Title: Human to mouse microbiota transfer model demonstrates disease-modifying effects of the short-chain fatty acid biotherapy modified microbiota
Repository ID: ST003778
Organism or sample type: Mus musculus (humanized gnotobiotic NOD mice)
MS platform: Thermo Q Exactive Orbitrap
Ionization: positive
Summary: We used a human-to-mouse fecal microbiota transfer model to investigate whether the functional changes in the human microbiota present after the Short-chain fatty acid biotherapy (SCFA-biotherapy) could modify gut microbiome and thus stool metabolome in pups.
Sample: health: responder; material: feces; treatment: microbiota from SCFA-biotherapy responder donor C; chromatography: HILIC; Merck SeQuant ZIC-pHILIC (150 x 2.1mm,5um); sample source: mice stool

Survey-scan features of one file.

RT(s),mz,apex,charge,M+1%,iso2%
762,310.1503,2.9e6,-,-,-
762,229.1551,1.7e6,-,-,-
762,476.3295,1.7e6,-,-,-
762,379.1714,1.5e6,-,-,-
762,195.1133,1.4e6,-,-,-
762,357.1417,1.2e6,-,-,-
763,240.1076,4.0e6,-,-,-
763,273.1447,3.0e6,-,-,-
763,259.0925,3.0e6,-,-,-
763,306.0813,2.6e6,-,-,-
763,289.1392,2.6e6,-,-,-
763,248.1496,1.7e6,-,-,-
763,354.0577,1.4e6,-,-,-
764,701.4940,2.9e6,-,-,-
764,333.1787,2.8e6,-,-,-
764,247.0581,2.0e6,-,-,-
764,322.1882,1.6e6,-,-,-
764,269.0400,1.2e6,-,-,-
765,337.1621,2.5e6,-,-,-
765,299.1360,2.5e6,-,-,-
765,227.0643,2.3e6,-,-,-
765,331.1500,1.5e6,-,-,-
765,210.0977,1.7e6,-,-,-
765,256.0541,1.2e6,-,-,-
765,190.1193,1.2e6,-,-,-
765,216.1071,1.0e6,-,-,-
766,240.1345,1.4e6,-,-,-
766,172.0721,1.3e6,-,-,-
766,398.1559,1.2e6,-,-,-
767,278.0641,2.2e6,-,-,-
767,314.1234,1.3e6,-,-,-
768,298.1149,3.9e6,-,-,-
768,218.0404,3.1e6,-,-,-
768,180.0871,3.1e6,-,-,-
768,375.1401,2.9e6,-,-,-
768,274.9108,2.6e6,-,-,-
768,368.1814,1.6e6,-,-,-
768,211.0696,1.5e6,-,-,-
768,227.1029,1.2e6,-,-,-
769,196.0587,3.5e6,-,-,-
769,411.2244,3.4e6,-,-,-
769,186.1129,3.1e6,-,-,-
769,275.0742,2.0e6,-,-,-
769,176.6029,1.8e6,-,-,-
769,226.0821,1.4e6,-,-,-
769,133.0498,1.3e6,-,-,-
769,142.0868,1.1e6,-,-,-
770,189.0875,4.6e6,-,-,-
770,321.1301,1.6e6,-,-,-
770,240.0224,1.4e6,-,-,-
770,252.9288,1.3e6,-,-,-
770,306.1381,1.1e6,-,-,-
771,215.0531,4.0e6,-,-,-
771,303.1550,3.1e6,-,-,-
771,210.1128,2.7e6,-,-,-
771,318.9006,1.8e6,-,-,-
771,184.0720,1.3e6,-,-,-
771,274.1286,1.0e6,-,-,-
772,143.0818,3.7e6,-,-,-
772,347.1242,2.5e6,-,-,-
772,248.1246,2.3e6,-,-,-
772,298.1293,2.0e6,-,-,-
772,343.1120,1.9e6,-,-,-
772,315.1677,1.4e6,-,-,-
772,304.1025,1.3e6,-,-,-
772,176.0844,1.1e6,-,-,-
772,299.0861,1.0e6,-,-,-
773,320.0973,1.5e6,-,-,-
773,129.1023,1.1e6,-,-,-
773,255.1458,1.0e6,-,-,-
774,391.1873,2.8e6,-,-,-
774,156.0769,2.0e6,-,-,-
774,392.1900,1.3e6,-,-,-
775,254.1237,2.9e6,-,-,-
775,186.0765,2.3e6,-,-,-
775,329.1173,1.6e6,-,-,-
775,264.0961,1.1e6,-,-,-
775,308.0722,1.0e6,-,-,-
775,160.1154,5.4e6,-,-,-
775,174.0875,4.2e6,-,-,-
775,425.2399,2.4e6,-,-,-
775,296.9186,2.4e6,-,-,-
775,255.1070,2.2e6,-,-,-
775,221.1134,2.2e6,-,-,-
775,268.0801,1.4e6,-,-,-
775,351.7522,1.1e6,-,-,-
776,260.1972,3.7e6,-,-,-
776,192.0872,3.7e6,-,-,-
776,256.1179,3.3e6,-,-,-
776,492.1696,2.0e6,-,-,-
776,314.1712,1.7e6,-,-,-
776,355.1498,1.5e6,-,-,-
776,331.1156,1.1e6,-,-,-
776,380.9010,1.0e6,-,-,-
777,439.1871,2.4e6,-,-,-
777,311.1603,2.4e6,-,-,-
777,350.0963,2.4e6,-,-,-
777,397.1222,1.9e6,-,-,-
777,106.9717,1.7e6,-,-,-
777,296.1130,1.2e6,-,-,-
